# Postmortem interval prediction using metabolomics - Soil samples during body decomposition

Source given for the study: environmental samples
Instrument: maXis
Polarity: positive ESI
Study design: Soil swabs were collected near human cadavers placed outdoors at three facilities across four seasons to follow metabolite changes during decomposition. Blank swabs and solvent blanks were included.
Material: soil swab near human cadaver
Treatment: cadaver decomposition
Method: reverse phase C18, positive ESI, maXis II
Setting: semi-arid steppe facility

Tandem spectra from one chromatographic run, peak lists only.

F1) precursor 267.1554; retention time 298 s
97.0646 -- 6, 119.0651 -- 8, 167.0814 -- 12, 181.1209 -- 10, 182.0667 -- 16, 183.0918 -- 10, 189.1220 -- 7, 205.1937 -- 8, 210.1311 -- 10, 215.0870 -- 8, 217.0773 -- 8, 221.1112 -- 8, 230.9692 -- 7, 239.0424 -- 7, 249.1273 -- 6, 251.2110 -- 8, 265.1411 -- 6, 267.1530 -- 100

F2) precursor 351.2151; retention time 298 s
122.1056 -- 14, 127.0789 -- 14, 161.1356 -- 14, 163.1512 -- 14, 167.0237 -- 19, 183.0988 -- 18, 186.1152 -- 13, 217.0720 -- 13, 227.0051 -- 13, 238.0840 -- 13, 239.1690 -- 13, 281.0912 -- 14, 297.1878 -- 19, 333.2152 -- 17, 336.1452 -- 19, 349.1992 -- 59, 349.2744 -- 21, 351.2172 -- 100

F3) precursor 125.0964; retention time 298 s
83.0490 -- 7, 84.9618 -- 17, 107.0608 -- 20, 107.0854 -- 12, 123.0846 -- 21, 125.0943 -- 100

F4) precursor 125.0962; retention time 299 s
97.0929 -- 14, 108.0793 -- 17, 125.0940 -- 100

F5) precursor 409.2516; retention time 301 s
175.0726 -- 7, 183.1026 -- 17, 229.1161 -- 5, 237.1073 -- 4, 237.1348 -- 5, 245.1229 -- 5, 251.0816 -- 5, 261.1133 -- 4, 269.1270 -- 10, 269.1682 -- 5, 275.1362 -- 4, 284.1532 -- 4, 287.1874 -- 5, 323.2132 -- 5, 339.2032 -- 5, 352.8436 -- 5, 407.2451 -- 6, 409.2578 -- 100

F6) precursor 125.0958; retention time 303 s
79.0559 -- 15, 84.9489 -- 11, 84.9602 -- 8, 107.0870 -- 16, 125.0933 -- 100

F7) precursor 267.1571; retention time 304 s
108.0898 -- 6, 111.0711 -- 4, 121.0526 -- 8, 139.1097 -- 3, 159.0711 -- 4, 165.1618 -- 5, 173.1566 -- 3, 179.0682 -- 4, 197.0063 -- 4, 205.1997 -- 7, 213.1553 -- 3, 215.0068 -- 4, 216.0005 -- 4, 245.0438 -- 5, 249.1220 -- 6, 249.1847 -- 9, 265.2372 -- 3, 267.1577 -- 100

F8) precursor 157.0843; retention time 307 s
81.9556 -- 15, 157.0843 -- 100

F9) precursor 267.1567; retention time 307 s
100.8531 -- 4, 158.1353 -- 2, 163.0754 -- 5, 167.0686 -- 6, 184.1154 -- 7, 209.0843 -- 4, 217.0759 -- 5, 233.1589 -- 3, 237.0868 -- 5, 249.1609 -- 4, 251.1392 -- 6, 255.0956 -- 2, 262.0933 -- 3, 267.1534 -- 100

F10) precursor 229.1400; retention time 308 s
93.0717 -- 11, 97.0622 -- 10, 99.0753 -- 11, 105.0234 -- 14, 111.0798 -- 11, 133.0611 -- 14, 137.0893 -- 11, 147.1144 -- 11, 149.0414 -- 18, 150.0677 -- 10, 158.0922 -- 11, 161.1364 -- 9, 173.1202 -- 29, 189.0869 -- 15, 210.1577 -- 14, 211.0854 -- 16, 212.1625 -- 9, 229.1414 -- 100

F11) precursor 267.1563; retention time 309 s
105.0350 -- 5, 113.0560 -- 5, 114.0662 -- 4, 126.1015 -- 5, 133.0811 -- 4, 143.1101 -- 3, 151.1032 -- 4, 174.7962 -- 6, 175.1144 -- 6, 187.1739 -- 4, 205.1551 -- 2, 208.0567 -- 3, 225.1078 -- 4, 239.1466 -- 4, 249.1745 -- 4, 251.2018 -- 2, 265.1430 -- 3, 267.1559 -- 100

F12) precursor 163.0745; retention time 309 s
105.0329 -- 100, 122.0941 -- 97, 151.9421 -- 29

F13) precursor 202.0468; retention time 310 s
105.0697 -- 16, 113.0796 -- 13, 125.0881 -- 12, 133.0252 -- 12, 141.9462 -- 9, 156.9782 -- 11, 167.1111 -- 13, 200.1977 -- 9, 202.0502 -- 100

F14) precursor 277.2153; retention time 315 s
92.0487 -- 14, 93.0731 -- 17, 95.0847 -- 13, 107.0820 -- 20, 113.0991 -- 14, 125.0867 -- 14, 135.1230 -- 40, 161.1386 -- 12, 163.0661 -- 19, 181.1260 -- 13, 201.1655 -- 14, 220.0681 -- 14, 235.0127 -- 17, 249.2143 -- 19, 259.1992 -- 16, 263.2079 -- 11, 271.1207 -- 12, 277.2113 -- 100

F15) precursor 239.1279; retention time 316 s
85.0678 -- 13, 95.0816 -- 21, 101.0600 -- 11, 105.0146 -- 10, 105.0360 -- 13, 117.0963 -- 16, 123.0402 -- 10, 153.0924 -- 10, 163.0689 -- 100, 164.0826 -- 17, 170.8793 -- 4, 193.0362 -- 4, 220.1749 -- 11, 220.8590 -- 8, 221.1896 -- 16, 223.1305 -- 11, 237.1352 -- 10

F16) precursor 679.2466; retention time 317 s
211.0716 -- 2, 335.2111 -- 5, 337.1059 -- 51, 338.1002 -- 13, 339.1018 -- 2, 363.2181 -- 3, 365.1341 -- 100, 365.2167 -- 2, 365.8129 -- 4, 366.0666 -- 4, 366.1358 -- 20, 367.1383 -- 8, 367.2031 -- 3, 368.1997 -- 3, 369.1691 -- 3, 448.2722 -- 2, 461.2906 -- 2

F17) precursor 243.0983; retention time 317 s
99.0705 -- 9, 113.0941 -- 7, 123.1247 -- 4, 167.1429 -- 6, 179.1842 -- 5, 199.0563 -- 4, 225.1902 -- 6, 227.1423 -- 1, 233.0884 -- 5, 243.0955 -- 100

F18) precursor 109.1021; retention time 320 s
108.0948 -- 19, 109.0771 -- 9, 109.1010 -- 100

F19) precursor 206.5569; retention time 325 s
95.0526 -- 14, 105.0317 -- 100, 160.9817 -- 14, 163.0963 -- 20, 175.0719 -- 24, 196.9973 -- 23, 205.0177 -- 14

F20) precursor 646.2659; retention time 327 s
149.0592 -- 43, 150.0616 -- 3, 315.1200 -- 35, 316.1295 -- 5, 329.1737 -- 3, 331.1635 -- 2, 331.1844 -- 2, 332.1494 -- 8, 333.1478 -- 3, 333.2039 -- 6, 334.2124 -- 3, 335.1946 -- 5, 335.2251 -- 4, 337.1041 -- 100, 338.1105 -- 4

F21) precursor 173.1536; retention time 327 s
84.9418 -- 40, 95.0841 -- 41, 98.1038 -- 25, 101.0580 -- 65, 103.0792 -- 100, 109.1023 -- 70, 117.0464 -- 47, 117.0900 -- 37, 119.0755 -- 32, 131.9335 -- 34, 138.0807 -- 23, 153.1174 -- 39, 155.0821 -- 30, 155.1152 -- 34, 155.1294 -- 56

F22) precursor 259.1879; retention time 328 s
97.1134 -- 50, 99.0663 -- 39, 99.0809 -- 27, 125.0967 -- 60, 172.1670 -- 30, 183.0889 -- 32, 189.1115 -- 100, 225.1169 -- 41, 236.1001 -- 39

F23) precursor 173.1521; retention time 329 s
89.0653 -- 7, 93.0632 -- 2, 97.0991 -- 3, 103.0735 -- 10, 111.0851 -- 4, 117.0885 -- 3, 119.0829 -- 5, 137.0951 -- 3, 137.1437 -- 3, 139.1049 -- 2, 155.1079 -- 4, 156.1010 -- 3, 173.1505 -- 100

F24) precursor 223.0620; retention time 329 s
96.0201 -- 64, 148.9850 -- 41, 163.0751 -- 79, 165.1275 -- 73, 167.1013 -- 37, 179.1231 -- 60, 180.0579 -- 38, 195.0729 -- 33, 195.1259 -- 47, 205.1686 -- 58, 207.0340 -- 100, 208.0329 -- 55, 209.0095 -- 47

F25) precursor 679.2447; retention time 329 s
335.2321 -- 2, 337.1029 -- 59, 338.1094 -- 8, 365.0624 -- 8, 365.1354 -- 100, 365.2365 -- 2, 366.1368 -- 35, 367.1423 -- 3, 367.2057 -- 3

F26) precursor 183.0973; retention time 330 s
141.9592 -- 10, 159.9562 -- 6, 165.0719 -- 4, 165.0897 -- 8, 165.1138 -- 9, 183.0984 -- 100

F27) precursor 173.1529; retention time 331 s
89.0603 -- 15, 97.9965 -- 18, 103.0816 -- 16, 109.1032 -- 14, 117.0828 -- 15, 117.0921 -- 14, 118.0585 -- 10, 150.0103 -- 15, 155.1046 -- 10, 173.1501 -- 100

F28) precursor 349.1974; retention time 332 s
181.1171 -- 38, 183.0588 -- 69, 227.1594 -- 41, 239.0702 -- 41, 239.2170 -- 13, 249.0992 -- 52, 257.1809 -- 21, 268.1530 -- 20, 280.2374 -- 49, 290.1705 -- 34, 295.0281 -- 58, 317.1638 -- 50, 329.2671 -- 45, 330.1634 -- 37, 332.2238 -- 11, 347.1012 -- 39, 347.2064 -- 100

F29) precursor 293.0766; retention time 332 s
97.9973 -- 26, 115.0168 -- 39, 123.1213 -- 40, 125.0956 -- 37, 147.1217 -- 32, 165.0228 -- 31, 193.0512 -- 50, 193.0848 -- 41, 193.1103 -- 63, 193.1285 -- 50, 196.1221 -- 29, 214.9732 -- 26, 231.1533 -- 28, 236.1990 -- 38, 237.1126 -- 26, 276.1869 -- 28, 277.2128 -- 100, 291.1671 -- 97

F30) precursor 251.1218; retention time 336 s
85.0570 -- 6, 111.0779 -- 6, 153.0969 -- 4, 156.8512 -- 2, 166.0203 -- 4, 167.1043 -- 4, 169.1531 -- 6, 183.0683 -- 5, 183.0976 -- 3, 183.1396 -- 3, 215.1283 -- 6, 215.1499 -- 5, 229.0712 -- 6, 233.2177 -- 3, 251.1233 -- 100

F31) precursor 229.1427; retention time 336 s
99.0096 -- 52, 101.0238 -- 100, 103.0779 -- 9, 117.0057 -- 10, 117.0177 -- 10, 141.0154 -- 9, 149.0640 -- 8, 155.0572 -- 11, 155.0755 -- 10, 157.0339 -- 10, 157.0883 -- 68, 173.0700 -- 6, 175.0772 -- 19, 210.1558 -- 9, 211.1054 -- 18, 211.1740 -- 4, 213.1332 -- 10, 229.1461 -- 19

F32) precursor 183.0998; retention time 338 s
109.0957 -- 11, 143.0780 -- 11, 165.0973 -- 8, 165.8766 -- 3, 167.1071 -- 5, 183.1011 -- 100

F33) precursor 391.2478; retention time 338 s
149.0358 -- 4, 163.0641 -- 2, 183.0318 -- 3, 213.0437 -- 4, 225.0866 -- 3, 230.1965 -- 3, 235.2100 -- 3, 239.1148 -- 3, 253.1190 -- 4, 305.0986 -- 3, 333.1973 -- 3, 356.1715 -- 3, 369.1736 -- 4, 385.1755 -- 3, 387.4104 -- 3, 389.1856 -- 4, 389.2237 -- 4, 391.2428 -- 100

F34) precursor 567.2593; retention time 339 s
334.2097 -- 3, 335.2060 -- 4, 337.1027 -- 100, 337.2318 -- 16, 338.1037 -- 25, 338.2372 -- 3, 339.0822 -- 2, 565.3157 -- 2

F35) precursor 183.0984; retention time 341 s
113.9709 -- 100, 119.9042 -- 26, 123.0781 -- 54, 124.0811 -- 68, 125.1289 -- 74, 160.9647 -- 35, 177.9781 -- 76, 179.0621 -- 26, 179.9850 -- 31

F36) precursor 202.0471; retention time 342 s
99.0662 -- 69, 99.0810 -- 100, 141.0874 -- 86, 153.0052 -- 46, 166.1693 -- 59, 183.1655 -- 99, 185.1116 -- 51

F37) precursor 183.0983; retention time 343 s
101.0606 -- 11, 113.9574 -- 8, 131.0778 -- 5, 180.0248 -- 6, 183.1005 -- 100

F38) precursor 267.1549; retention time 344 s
109.0956 -- 8, 147.0996 -- 6, 159.1225 -- 7, 169.0784 -- 6, 175.1470 -- 7, 193.1933 -- 5, 215.1687 -- 8, 221.1933 -- 7, 239.0748 -- 5, 248.2469 -- 6, 249.1368 -- 5, 249.1959 -- 3, 250.1363 -- 4, 251.2084 -- 9, 262.0788 -- 5, 262.0997 -- 5, 265.2339 -- 6, 267.1564 -- 100

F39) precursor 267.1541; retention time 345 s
95.0819 -- 13, 97.0710 -- 12, 98.9837 -- 24, 99.0775 -- 13, 125.0976 -- 13, 179.0016 -- 15, 183.0966 -- 20, 208.0913 -- 7, 223.2067 -- 28, 227.1373 -- 15, 233.1878 -- 12, 249.2043 -- 11, 250.2229 -- 9, 251.0991 -- 13, 251.1627 -- 30, 262.0735 -- 9, 265.2893 -- 5, 267.1543 -- 100

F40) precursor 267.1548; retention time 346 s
97.1022 -- 57, 98.9771 -- 76, 116.9927 -- 37, 151.1214 -- 69, 179.1082 -- 40, 180.1598 -- 49, 181.1167 -- 69, 191.1101 -- 47, 194.1230 -- 56, 197.0190 -- 51, 205.1981 -- 64, 211.1582 -- 50, 216.1435 -- 54, 229.0632 -- 57, 239.1995 -- 39, 249.2144 -- 100, 265.1357 -- 39, 265.2550 -- 37

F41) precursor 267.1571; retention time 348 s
98.9867 -- 10, 125.0918 -- 7, 207.1305 -- 6, 211.1016 -- 9, 221.1855 -- 5, 221.8466 -- 2, 249.1899 -- 4, 250.1136 -- 7, 251.1768 -- 5, 265.1113 -- 5, 265.1606 -- 5, 267.1561 -- 100

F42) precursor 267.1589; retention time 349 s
97.1032 -- 14, 98.9820 -- 31, 126.1063 -- 11, 135.0891 -- 14, 155.0785 -- 16, 179.1409 -- 11, 183.1148 -- 13, 183.1410 -- 14, 203.1665 -- 17, 207.1308 -- 15, 209.9510 -- 14, 223.2020 -- 11, 225.2141 -- 11, 231.1601 -- 12, 232.2317 -- 10, 265.1517 -- 11, 265.2494 -- 11, 267.1612 -- 100

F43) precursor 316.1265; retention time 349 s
105.0354 -- 13, 139.1093 -- 2, 139.1486 -- 3, 149.0078 -- 5, 149.0601 -- 100, 150.0623 -- 8, 203.1311 -- 2, 226.1630 -- 2, 230.1799 -- 2, 250.1259 -- 2, 300.2264 -- 4

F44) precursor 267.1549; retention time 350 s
127.0807 -- 10, 134.9991 -- 9, 135.1209 -- 9, 139.1065 -- 7, 157.1415 -- 10, 179.1127 -- 7, 183.1315 -- 8, 197.0710 -- 10, 207.1572 -- 6, 209.1264 -- 9, 213.0146 -- 10, 223.2072 -- 7, 233.0555 -- 8, 245.0226 -- 7, 250.1230 -- 6, 251.2039 -- 12, 265.2212 -- 6, 267.1525 -- 100

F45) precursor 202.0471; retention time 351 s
109.0877 -- 15, 131.0211 -- 8, 184.1014 -- 14, 185.1157 -- 12, 202.0477 -- 100

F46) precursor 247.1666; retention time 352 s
101.0283 -- 13, 111.0632 -- 22, 124.0816 -- 24, 205.0771 -- 18, 221.1005 -- 13, 247.1657 -- 100

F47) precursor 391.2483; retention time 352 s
95.0787 -- 10, 214.1359 -- 9, 233.0763 -- 17, 237.0934 -- 14, 238.0261 -- 9, 240.0865 -- 9, 247.1539 -- 8, 249.1467 -- 11, 299.2565 -- 11, 327.1575 -- 12, 333.1554 -- 10, 349.1784 -- 18, 351.1328 -- 12, 367.1525 -- 10, 389.1142 -- 8, 389.1466 -- 9, 389.2426 -- 22, 391.2476 -- 100

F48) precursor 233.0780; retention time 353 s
231.9466 -- 3, 232.1747 -- 7, 233.0007 -- 7, 233.0756 -- 100, 233.1330 -- 4

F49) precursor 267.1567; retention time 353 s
82.0683 -- 11, 109.0994 -- 9, 135.1121 -- 2, 149.1187 -- 6, 151.0957 -- 8, 153.1317 -- 9, 169.0542 -- 12, 227.1370 -- 10, 231.2165 -- 6, 249.1387 -- 15, 249.1563 -- 10, 251.2022 -- 9, 253.0863 -- 9, 267.1577 -- 100

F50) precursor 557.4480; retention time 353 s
131.0901 -- 3, 161.1342 -- 5, 173.1331 -- 3, 175.1480 -- 7, 201.1723 -- 3, 241.1934 -- 4, 261.1125 -- 4, 265.2149 -- 9, 279.2259 -- 4, 319.2184 -- 4, 329.2481 -- 4, 337.0726 -- 4, 403.2948 -- 3, 521.4354 -- 16, 522.4375 -- 4, 539.4500 -- 22, 540.4529 -- 14, 557.4525 -- 100

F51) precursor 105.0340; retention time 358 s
105.0074 -- 12, 105.0333 -- 100

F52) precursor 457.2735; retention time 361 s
93.0727 -- 8, 101.0664 -- 10, 163.0742 -- 10, 175.1421 -- 8, 225.1127 -- 7, 233.0746 -- 12, 250.2266 -- 10, 266.2436 -- 8, 269.1953 -- 8, 279.2187 -- 8, 306.2010 -- 8, 338.2603 -- 7, 352.3749 -- 7, 437.2780 -- 14, 438.3344 -- 8, 455.1998 -- 17, 455.3151 -- 10, 457.2679 -- 100

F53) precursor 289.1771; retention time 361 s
125.0844 -- 6, 125.9011 -- 4, 144.0665 -- 5, 170.0952 -- 14, 181.1631 -- 16, 213.1939 -- 12, 226.2382 -- 9, 255.2292 -- 17, 263.1499 -- 12, 263.1913 -- 7, 269.1148 -- 6, 269.2462 -- 10, 272.0632 -- 10, 272.2096 -- 15, 281.1188 -- 13, 287.2030 -- 14, 289.1731 -- 100

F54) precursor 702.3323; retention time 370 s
105.0349 -- 2, 153.0910 -- 3, 163.0743 -- 57, 164.0806 -- 11, 183.1106 -- 2, 317.0945 -- 2, 317.1866 -- 3, 343.1555 -- 33, 344.1395 -- 5, 345.1537 -- 2, 360.1660 -- 6, 361.2271 -- 3, 365.0251 -- 2, 365.1342 -- 100, 365.1958 -- 2, 366.1245 -- 5, 385.1951 -- 2, 699.4364 -- 3

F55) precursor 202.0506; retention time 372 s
97.1033 -- 10, 101.0658 -- 15, 202.0487 -- 100

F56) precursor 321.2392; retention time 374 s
133.0904 -- 9, 205.0883 -- 4, 235.1764 -- 3, 245.1025 -- 3, 263.2426 -- 5, 265.1419 -- 4, 267.2003 -- 3, 269.1843 -- 3, 275.1375 -- 3, 275.1662 -- 4, 284.1955 -- 3, 285.0110 -- 3, 293.1612 -- 5, 303.1807 -- 5, 319.1646 -- 7, 319.2122 -- 12, 319.2778 -- 4, 321.2386 -- 100

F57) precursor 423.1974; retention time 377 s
128.0573 -- 9, 177.1134 -- 8, 180.9679 -- 18, 187.0109 -- 11, 227.1603 -- 15, 227.1987 -- 16, 239.1239 -- 12, 263.2314 -- 9, 295.1381 -- 9, 313.1000 -- 10, 365.1363 -- 14, 405.3094 -- 8, 407.3243 -- 24, 408.3352 -- 15, 409.3491 -- 9, 421.2162 -- 10, 421.2613 -- 11, 423.1917 -- 100

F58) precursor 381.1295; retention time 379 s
159.1187 -- 37, 185.0343 -- 24, 195.0899 -- 26, 195.1197 -- 42, 196.1275 -- 23, 212.1275 -- 23, 261.0960 -- 65, 261.1224 -- 84, 261.8582 -- 29, 273.1457 -- 31, 300.1872 -- 100, 301.2090 -- 25, 309.1795 -- 26, 319.2643 -- 30, 363.3134 -- 56, 364.3025 -- 36, 379.1367 -- 75, 379.2529 -- 24

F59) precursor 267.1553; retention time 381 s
96.0827 -- 5, 127.1140 -- 22, 151.1432 -- 12, 221.2263 -- 11, 246.0535 -- 22, 248.1469 -- 9, 248.1988 -- 9, 249.1293 -- 14, 249.1531 -- 12, 249.1781 -- 7, 249.2172 -- 12, 250.1877 -- 12, 251.0350 -- 11, 267.1522 -- 100

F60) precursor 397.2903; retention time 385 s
99.0827 -- 9, 133.0847 -- 13, 165.0857 -- 11, 177.1754 -- 13, 184.1357 -- 10, 209.1118 -- 12, 213.0370 -- 10, 263.2017 -- 13, 269.1104 -- 18, 271.1476 -- 23, 297.1754 -- 12, 319.2153 -- 9, 325.1593 -- 12, 336.3135 -- 11, 359.1999 -- 16, 377.2721 -- 13, 395.3566 -- 9, 397.2940 -- 100

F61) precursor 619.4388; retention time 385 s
149.0614 -- 3, 279.1584 -- 3, 307.1466 -- 3, 308.1590 -- 3, 319.2256 -- 14, 320.2256 -- 5, 323.1966 -- 3, 337.0882 -- 3, 337.1187 -- 4, 338.1037 -- 4, 365.1447 -- 2, 372.2480 -- 3, 616.4879 -- 5, 617.1388 -- 2, 617.3033 -- 3, 617.3632 -- 6, 617.4241 -- 16, 619.4349 -- 100

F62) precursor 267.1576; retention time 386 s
95.0468 -- 7, 127.1158 -- 9, 133.1035 -- 10, 155.1173 -- 10, 167.0329 -- 7, 171.0736 -- 9, 178.0633 -- 8, 196.1774 -- 7, 207.0569 -- 5, 209.1897 -- 5, 213.1310 -- 11, 221.1865 -- 13, 245.0584 -- 9, 249.1534 -- 7, 249.2290 -- 7, 250.1557 -- 6, 265.2449 -- 6, 267.1553 -- 100

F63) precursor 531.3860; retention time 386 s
141.0777 -- 2, 169.0776 -- 2, 193.1221 -- 2, 233.0729 -- 13, 315.2906 -- 3, 319.2285 -- 2, 325.2361 -- 2, 337.1084 -- 2, 347.1581 -- 3, 397.1924 -- 3, 457.3390 -- 2, 467.2964 -- 2, 496.2697 -- 3, 529.1961 -- 3, 529.2791 -- 4, 529.3173 -- 7, 529.3739 -- 21, 531.3839 -- 100

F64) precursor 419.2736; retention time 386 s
105.0323 -- 9, 120.0880 -- 6, 125.1338 -- 6, 128.1566 -- 5, 133.0804 -- 5, 163.0301 -- 5, 163.0765 -- 12, 178.1168 -- 6, 191.1343 -- 7, 239.1498 -- 7, 255.1084 -- 5, 293.1718 -- 8, 353.1898 -- 7, 387.2964 -- 6, 399.2763 -- 5, 417.1971 -- 11, 417.3122 -- 12, 419.2724 -- 100

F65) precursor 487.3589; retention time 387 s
93.0689 -- 2, 126.0616 -- 1, 133.1000 -- 1, 140.1513 -- 2, 176.1473 -- 1, 193.0430 -- 2, 201.1594 -- 2, 249.1197 -- 2, 319.2292 -- 2, 321.2048 -- 2, 327.1885 -- 1, 351.1569 -- 1, 355.2840 -- 2, 359.2094 -- 2, 484.3512 -- 2, 485.2796 -- 3, 485.3387 -- 17, 487.3589 -- 100

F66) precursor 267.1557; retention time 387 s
83.0861 -- 3, 85.0613 -- 5, 114.0297 -- 13, 177.1608 -- 14, 209.1189 -- 15, 231.1430 -- 11, 231.2132 -- 10, 247.2310 -- 12, 249.1257 -- 11, 249.1523 -- 6, 250.1889 -- 18, 251.1971 -- 9, 267.1588 -- 100

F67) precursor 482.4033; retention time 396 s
87.0470 -- 4, 127.1254 -- 4, 133.0872 -- 12, 133.1062 -- 3, 142.0733 -- 3, 177.0790 -- 3, 177.1111 -- 8, 178.1148 -- 7, 195.0954 -- 3, 271.2699 -- 5, 283.1682 -- 17, 285.1919 -- 3, 377.2791 -- 3, 463.3733 -- 4, 465.2897 -- 10, 465.3763 -- 100, 466.3852 -- 24, 467.3864 -- 4

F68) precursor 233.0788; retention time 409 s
191.0666 -- 9, 233.0797 -- 100

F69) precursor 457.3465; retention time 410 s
141.0880 -- 3, 161.1389 -- 4, 165.1288 -- 3, 190.1396 -- 3, 217.1598 -- 4, 233.1081 -- 3, 243.1714 -- 3, 327.2613 -- 4, 338.0502 -- 3, 377.2402 -- 3, 377.3239 -- 4, 399.3060 -- 4, 438.3310 -- 3, 438.3670 -- 3, 441.3156 -- 6, 442.2892 -- 4, 455.3346 -- 6, 457.3429 -- 100

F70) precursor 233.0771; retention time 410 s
173.1134 -- 11, 233.0763 -- 100

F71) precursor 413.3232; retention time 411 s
93.0613 -- 5, 151.1468 -- 3, 157.1010 -- 6, 181.1223 -- 4, 201.1631 -- 3, 214.1715 -- 3, 216.1126 -- 4, 221.0928 -- 3, 235.1696 -- 3, 241.1784 -- 3, 273.2649 -- 3, 352.1689 -- 5, 394.3337 -- 3, 395.2709 -- 4, 397.3454 -- 4, 411.2383 -- 3, 411.3468 -- 4, 413.3218 -- 100

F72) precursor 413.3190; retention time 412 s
141.0018 -- 4, 157.1057 -- 3, 167.0886 -- 3, 199.1091 -- 3, 206.1501 -- 3, 247.2478 -- 3, 256.1624 -- 3, 259.1804 -- 3, 261.1579 -- 3, 289.1388 -- 3, 293.1375 -- 3, 376.2750 -- 3, 377.3118 -- 3, 395.3674 -- 4, 397.3048 -- 3, 411.2850 -- 4, 411.3686 -- 5, 413.3194 -- 100

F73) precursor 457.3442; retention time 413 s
156.0625 -- 3, 166.0863 -- 3, 207.1756 -- 9, 229.1475 -- 3, 241.1557 -- 3, 255.0494 -- 3, 269.0370 -- 3, 308.2913 -- 4, 327.1251 -- 3, 405.3049 -- 3, 405.3665 -- 3, 407.3298 -- 3, 437.3246 -- 3, 438.3396 -- 4, 441.2083 -- 3, 455.2403 -- 4, 455.3469 -- 14, 457.3466 -- 100

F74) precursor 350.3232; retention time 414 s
89.0610 -- 16, 98.0647 -- 6, 107.0707 -- 5, 127.0459 -- 5, 151.0951 -- 64, 152.0991 -- 12, 201.1679 -- 5, 224.1395 -- 5, 251.1931 -- 5, 269.2375 -- 5, 287.1737 -- 5, 303.2076 -- 6, 303.2338 -- 6, 333.3014 -- 100, 334.3022 -- 25, 348.1911 -- 7, 348.2630 -- 8, 350.3257 -- 7
